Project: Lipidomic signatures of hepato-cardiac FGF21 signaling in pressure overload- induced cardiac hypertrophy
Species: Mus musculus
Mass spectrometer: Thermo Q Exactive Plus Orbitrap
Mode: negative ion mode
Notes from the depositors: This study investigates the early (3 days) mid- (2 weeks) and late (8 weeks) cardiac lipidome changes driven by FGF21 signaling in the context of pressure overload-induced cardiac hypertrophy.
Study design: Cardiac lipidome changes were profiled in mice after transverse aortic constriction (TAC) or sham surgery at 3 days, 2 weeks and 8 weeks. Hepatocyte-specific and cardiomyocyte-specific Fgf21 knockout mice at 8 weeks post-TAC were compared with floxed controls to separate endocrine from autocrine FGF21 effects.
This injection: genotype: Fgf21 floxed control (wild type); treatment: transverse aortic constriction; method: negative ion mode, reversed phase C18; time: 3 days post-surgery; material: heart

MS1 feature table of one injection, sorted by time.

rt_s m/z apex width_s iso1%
709 297.163 8.1e4 72 -
709 545.026 6.9e4 65 -
710 220.887 2.8e5 3 -
710 827.621 1.5e5 10 51
710 453.018 7.3e4 124 -
710 230.988 6.9e4 7 -
710 359.014 6.2e4 22 -
710 212.997 7.3e4 3 -
710 695.505 6.7e4 74 -
712 962.680 7.2e4 11 65
713 802.578 1.3e5 13 -
714 703.549 1.2e5 20 -
714 212.997 9.7e4 3 -
714 202.856 7.1e4 16 -
714 245.004 7.5e4 8 -
714 356.908 6.7e4 23 -
715 920.571 7.1e4 14 68
715 399.010 7.2e4 38 -
715 427.021 7.1e4 138 -
716 215.845 2.0e5 14 -
716 955.523 1.5e5 14 61
717 365.025 8.3e4 68 -
717 259.901 8.2e4 17 -
717 702.546 2.7e5 18 -
717 198.864 1.2e5 15 -
718 201.858 2.5e5 15 -
718 954.524 8.7e4 12 -
718 301.956 8.7e4 14 -
718 392.839 6.7e4 22 -
718 229.861 6.2e4 10 -
719 341.858 3.1e5 70 -
719 199.850 9.9e4 13 -
719 212.997 9.3e4 7 -
719 359.846 9.1e4 12 -
719 583.040 8.4e4 67 -
719 395.015 7.4e4 73 -
720 287.904 9.8e4 12 -
720 298.866 7.5e4 18 -
721 332.827 1.8e5 11 -
721 343.853 1.4e5 25 -
721 245.004 8.6e4 12 -
721 164.996 6.8e4 160 -
721 212.910 2.3e5 18 -
721 794.573 1.1e5 11 48
721 909.645 9.7e4 14 -
722 230.988 7.4e4 14 -
722 429.037 7.0e4 153 -
723 178.977 6.4e4 23 -
724 247.000 1.2e5 146 -
725 335.014 6.4e4 23 -
726 547.058 6.4e4 194 -
727 383.016 9.6e4 145 -
727 212.997 8.9e4 7 -
727 399.027 6.5e4 85 -
728 230.988 7.6e4 7 -
729 874.477 1.2e5 13 -
729 673.051 6.2e4 13 -
730 826.471 3.3e5 11 -
730 245.004 7.2e4 3 -
731 451.039 9.1e4 145 -
731 895.628 9.0e4 12 -
731 527.015 7.2e4 90 -
731 1004.591 6.7e4 12 -
731 212.997 8.0e4 4 -
732 894.625 9.6e4 14 -
732 591.028 6.7e4 71 -
733 827.474 1.7e5 11 32
733 1005.592 6.5e4 11 -
733 212.997 8.7e4 5 -
733 579.065 6.6e4 11 -
734 515.052 7.1e4 154 -
734 216.992 6.8e4 155 -
735 772.588 1.5e5 21 46
735 215.013 6.4e4 88 -
735 230.988 6.7e4 13 -
736 981.538 3.5e5 31 59
736 249.978 8.1e4 7 -
736 769.617 7.7e4 10 -
736 483.046 7.5e4 250 -
736 401.042 7.3e4 114 -
736 849.599 7.3e4 27 -
736 978.575 1.1e5 13 -
736 331.003 7.3e4 51 -
736 379.020 7.1e4 9 -
736 549.018 6.3e4 25 -
737 943.622 6.3e4 11 65
738 980.540 2.0e5 29 -
738 946.586 1.4e5 26 72
738 220.984 8.0e4 263 -
738 281.006 6.7e4 145 -
738 901.599 6.7e4 27 -
738 340.860 1.4e5 42 -
738 348.994 6.9e4 35 -
739 205.009 9.3e4 83 -
739 345.019 6.3e4 39 -
740 822.581 1.3e5 27 -
740 176.997 9.9e4 185 -
740 870.624 6.6e4 16 -
741 900.596 1.1e5 29 -
741 937.491 9.5e4 11 69
